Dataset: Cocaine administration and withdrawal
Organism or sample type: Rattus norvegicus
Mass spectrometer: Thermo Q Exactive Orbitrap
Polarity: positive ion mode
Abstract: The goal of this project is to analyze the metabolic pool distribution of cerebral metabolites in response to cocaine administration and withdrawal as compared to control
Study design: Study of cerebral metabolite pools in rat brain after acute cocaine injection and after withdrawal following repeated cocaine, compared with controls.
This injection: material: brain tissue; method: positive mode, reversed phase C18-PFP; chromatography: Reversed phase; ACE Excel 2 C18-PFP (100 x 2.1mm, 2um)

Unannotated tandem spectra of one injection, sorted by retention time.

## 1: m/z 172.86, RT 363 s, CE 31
m/z 141.08, 999

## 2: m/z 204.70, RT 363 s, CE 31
m/z 60.15, 61; 84.16, 45; 145.15, 59; 149.07, 34; 154.17, 58; 158.10, 45; 159.10, 42; 160.14, 91; 160.94, 803; 163.13, 31; 169.08, 117; 170.07, 273; 172.01, 163; 173.11, 77; 176.12, 36; 177.03, 50; 179.02, 170; 186.07, 732; 187.08, 999; 187.96, 38

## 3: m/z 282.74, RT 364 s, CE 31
m/z 152.21, 73; 153.04, 792; 163.11, 49; 207.18, 69; 208.96, 65; 211.08, 49; 223.19, 116; 225.00, 66; 236.05, 98; 236.98, 189; 238.01, 78; 239.01, 133; 247.26, 91; 249.11, 96; 250.10, 309; 251.09, 461; 253.01, 65; 254.05, 81; 264.06, 188; 265.04, 999; 266.08, 126; 266.90, 203

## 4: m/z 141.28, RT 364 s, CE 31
m/z 58.11, 34; 84.12, 784; 85.13, 260; 97.06, 425; 109.06, 999; 123.08, 42; 124.13, 31; 127.08, 222; 141.11, 58

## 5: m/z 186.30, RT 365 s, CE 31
m/z 110.08, 999; 111.15, 228; 123.17, 143; 126.18, 154; 127.12, 96; 129.18, 174; 131.17, 57; 139.15, 72; 140.18, 160; 141.13, 93; 142.09, 76; 143.04, 155; 151.09, 129; 153.16, 159; 154.03, 280; 155.01, 238; 157.13, 126; 158.18, 77; 159.16, 85; 167.09, 587; 168.24, 579; 169.06, 794

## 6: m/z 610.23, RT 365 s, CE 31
m/z 355.01, 94; 560.42, 63; 591.19, 890; 592.20, 999; 593.22, 78

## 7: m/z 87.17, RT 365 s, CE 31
m/z 55.08, 999; 57.20, 100; 69.15, 765

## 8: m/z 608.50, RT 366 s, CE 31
m/z 323.30, 419; 324.23, 45; 340.76, 38; 559.60, 101; 589.57, 38; 590.63, 348; 591.25, 999

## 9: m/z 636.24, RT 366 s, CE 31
m/z 323.38, 31; 339.25, 31; 347.32, 78; 348.50, 75; 349.21, 425; 350.42, 285; 351.18, 999; 352.09, 70; 367.35, 39; 368.36, 81; 575.09, 51; 576.39, 35; 589.09, 85; 602.71, 46; 603.43, 94; 604.59, 41; 605.57, 32; 616.84, 157; 617.51, 126; 618.26, 39; 618.91, 31; 626.78, 38

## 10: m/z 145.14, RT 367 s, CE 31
m/z 85.10, 999; 86.10, 66; 101.07, 49; 103.11, 50; 127.07, 461

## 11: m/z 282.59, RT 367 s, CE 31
m/z 153.10, 360; 171.06, 94; 181.16, 144; 211.13, 96; 223.09, 202; 225.17, 89; 235.53, 112; 236.33, 112; 237.00, 200; 239.08, 121; 240.17, 81; 247.50, 149; 249.98, 490; 251.06, 490; 252.96, 110; 254.02, 96; 254.93, 101; 264.24, 452; 265.13, 999; 266.12, 93; 266.96, 100; 267.90, 100

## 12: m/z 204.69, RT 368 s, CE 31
m/z 60.14, 38; 84.18, 58; 145.14, 53; 154.23, 31; 158.10, 54; 159.01, 58; 160.91, 875; 162.01, 34; 169.11, 148; 170.11, 228; 171.91, 134; 173.05, 91; 176.14, 37; 177.11, 79; 179.01, 196; 186.05, 734; 187.09, 999; 188.05, 57

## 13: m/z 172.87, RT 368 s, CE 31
m/z 141.05, 999

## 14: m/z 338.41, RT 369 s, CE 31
m/z 111.14, 32; 135.16, 46; 149.13, 64; 163.27, 59; 170.18, 37; 177.27, 51; 184.20, 46; 191.14, 39; 198.31, 44; 205.33, 35; 212.27, 61; 226.29, 64; 240.26, 63; 254.31, 73; 268.32, 59; 282.37, 55; 303.30, 667; 304.32, 39; 321.26, 999; 322.24, 37

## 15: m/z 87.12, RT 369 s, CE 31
m/z 55.09, 999; 57.20, 68; 69.15, 720

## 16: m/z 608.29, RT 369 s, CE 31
m/z 559.46, 106; 575.44, 40; 588.57, 36; 589.33, 168; 590.31, 327; 591.31, 999

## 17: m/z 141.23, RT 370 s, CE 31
m/z 58.12, 32; 84.12, 652; 85.13, 190; 97.05, 160; 109.04, 999; 123.11, 38; 127.03, 232; 141.11, 63

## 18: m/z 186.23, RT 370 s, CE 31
m/z 110.08, 999; 111.12, 116; 123.24, 139; 125.01, 39; 126.08, 61; 129.10, 54; 139.17, 63; 140.16, 75; 141.15, 53; 142.00, 41; 143.06, 101; 149.13, 58; 151.09, 81; 153.19, 192; 154.06, 141; 155.05, 70; 157.17, 58; 158.13, 49; 159.10, 60; 167.06, 615; 168.20, 294; 169.05, 652

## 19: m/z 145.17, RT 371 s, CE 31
m/z 85.10, 999; 86.10, 61; 101.09, 36; 103.15, 50; 127.07, 420

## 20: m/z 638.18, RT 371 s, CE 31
m/z 337.36, 129; 339.20, 129; 340.25, 159; 353.36, 73; 457.16, 179; 464.95, 74; 573.14, 81; 576.98, 114; 581.33, 123; 587.44, 110; 591.35, 141; 595.24, 72; 600.95, 87; 601.80, 113; 602.58, 999; 604.84, 274; 606.21, 157; 607.28, 105; 618.90, 478; 619.66, 294; 620.46, 470; 621.10, 123

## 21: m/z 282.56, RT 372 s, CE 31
m/z 153.12, 538; 181.07, 78; 207.14, 90; 222.26, 84; 223.09, 137; 233.27, 84; 236.27, 104; 237.04, 175; 238.18, 112; 239.15, 177; 247.21, 126; 249.99, 435; 251.10, 490; 253.12, 218; 254.04, 126; 255.06, 128; 263.22, 98; 264.24, 412; 265.15, 999; 266.37, 103; 268.26, 77; 282.19, 105

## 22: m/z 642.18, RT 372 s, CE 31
m/z 339.43, 260; 359.11, 298; 578.32, 192; 580.77, 227; 581.70, 216; 595.00, 258; 595.60, 227; 597.06, 332; 605.04, 216; 605.82, 251; 606.58, 319; 608.30, 211; 609.37, 977; 611.50, 351; 619.42, 208; 620.68, 337; 622.34, 627; 623.35, 999; 623.97, 242; 624.68, 694; 629.14, 517; 640.60, 284

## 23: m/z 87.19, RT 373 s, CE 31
m/z 55.17, 999; 56.29, 41; 57.22, 46; 69.17, 725

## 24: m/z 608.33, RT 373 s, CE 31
m/z 267.13, 54; 557.35, 49; 558.61, 58; 559.58, 100; 575.34, 34; 589.08, 215; 590.15, 533; 591.17, 999

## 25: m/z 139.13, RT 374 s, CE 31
m/z 107.06, 613; 121.05, 999; 124.97, 107; 139.07, 114

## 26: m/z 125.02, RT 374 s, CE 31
m/z 93.06, 111; 107.01, 999; 124.98, 90

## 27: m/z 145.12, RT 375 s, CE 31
m/z 85.12, 999; 86.20, 56; 103.06, 46; 127.03, 499

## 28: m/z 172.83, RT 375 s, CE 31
m/z 141.04, 999

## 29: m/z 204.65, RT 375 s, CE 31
m/z 60.15, 41; 126.00, 44; 145.15, 36; 149.14, 37; 154.16, 71; 158.10, 76; 159.05, 62; 160.06, 102; 160.99, 661; 168.15, 31; 169.03, 109; 170.04, 144; 171.96, 152; 173.07, 163; 174.02, 45; 175.03, 38; 176.06, 59; 177.09, 62; 178.99, 152; 186.04, 999; 187.10, 713; 188.13, 40

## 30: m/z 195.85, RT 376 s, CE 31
m/z 163.93, 999
